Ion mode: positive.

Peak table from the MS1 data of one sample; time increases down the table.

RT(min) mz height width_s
16.24 617.527 5.3e1 5
16.24 609.563 5.1e1 13
16.24 574.486 4.6e1 6
16.24 539.505 3.3e1 5
16.24 512.481 3.2e1 10
16.24 728.633 2.6e1 6
16.24 572.471 2.5e1 5
16.24 685.591 1.7e1 6
16.24 519.429 1.4e1 5
16.24 632.558 7.4e1 26
16.24 636.590 7.3e1 15
16.24 510.460 4.8e1 6
16.24 666.637 4.0e1 3
16.24 553.514 3.9e1 5
16.24 628.534 3.9e1 11
16.24 601.505 2.6e1 6
16.24 611.574 2.4e1 4
16.24 497.456 2.1e1 4
16.25 628.138 5.3e1 3
16.25 102.132 2.6e1 11
16.26 639.601 4.2e1 14
16.26 560.480 3.5e1 3
16.26 518.801 3.4e1 3
16.26 603.509 3.2e1 4
16.26 535.452 3.1e1 6
16.26 1013.613 2.9e1 4
16.26 714.618 2.6e1 6
16.26 528.516 2.3e1 7
16.27 678.632 4.7e1 7
16.27 595.554 4.5e1 3
16.27 690.639 3.9e1 9
16.27 586.492 3.0e1 4
16.27 547.455 2.4e1 5
16.27 585.457 2.3e1 4
16.27 215.117 2.1e1 5
16.28 646.577 7.0e1 21
16.28 635.579 4.8e1 10
16.28 518.312 4.6e1 5
16.28 663.595 4.3e1 5
16.28 614.519 4.1e1 4
16.28 704.650 3.5e1 6
16.28 413.245 3.4e1 8
16.28 498.466 2.8e1 3
16.28 716.647 2.6e1 4
16.28 103.961 2.4e1 26
16.28 500.471 1.8e1 5
16.28 170.095 1.7e1 8
16.29 582.551 7.3e1 9
16.29 562.491 5.7e1 14
16.29 146.982 3.6e1 11
16.29 521.457 2.4e1 4
16.29 527.487 2.4e1 4
16.29 712.597 1.9e1 4
16.29 721.601 1.6e1 3
16.30 548.473 5.4e1 19
16.30 496.292 5.2e1 4
16.30 621.553 5.2e1 7
16.30 574.493 3.7e1 3
16.30 537.484 2.8e1 3
16.30 659.573 2.6e1 4
16.30 158.963 2.3e1 6
16.30 493.814 2.1e1 4
16.30 639.507 1.5e1 5
16.30 596.561 7.5e1 18
16.30 624.594 5.6e1 7
16.30 570.539 3.6e1 4
16.30 139.989 3.5e1 13
16.30 182.962 2.6e1 6
16.30 742.648 1.8e1 8
16.30 709.593 1.5e1 5
16.30 556.420 1.4e1 5
16.30 217.100 1.4e1 8
16.31 720.673 2.9e1 3
16.31 667.547 2.5e1 4
16.31 726.619 1.7e1 4
16.32 676.611 4.7e1 3
16.32 539.501 3.2e1 5
16.32 661.587 3.0e1 4
16.32 265.954 2.7e1 3
16.32 671.577 2.6e1 5
16.32 920.620 2.3e1 3
16.33 144.984 7.7e1 81
16.33 925.561 7.6e1 4
16.33 662.602 6.0e1 37
16.33 588.503 5.2e1 13
16.33 647.571 4.3e1 9
16.33 690.622 3.9e1 8
16.34 540.507 5.2e1 15
16.34 644.555 4.7e1 7
16.34 565.505 4.5e1 6
16.34 496.446 3.4e1 3
16.34 656.545 3.4e1 5
16.34 474.276 3.2e1 4
16.35 607.554 5.8e1 10
16.35 581.539 4.9e1 8
16.35 692.632 4.6e1 6
16.35 600.491 4.4e1 11
16.35 273.156 3.4e1 9
16.35 226.950 2.5e1 4
16.35 626.618 2.3e1 8
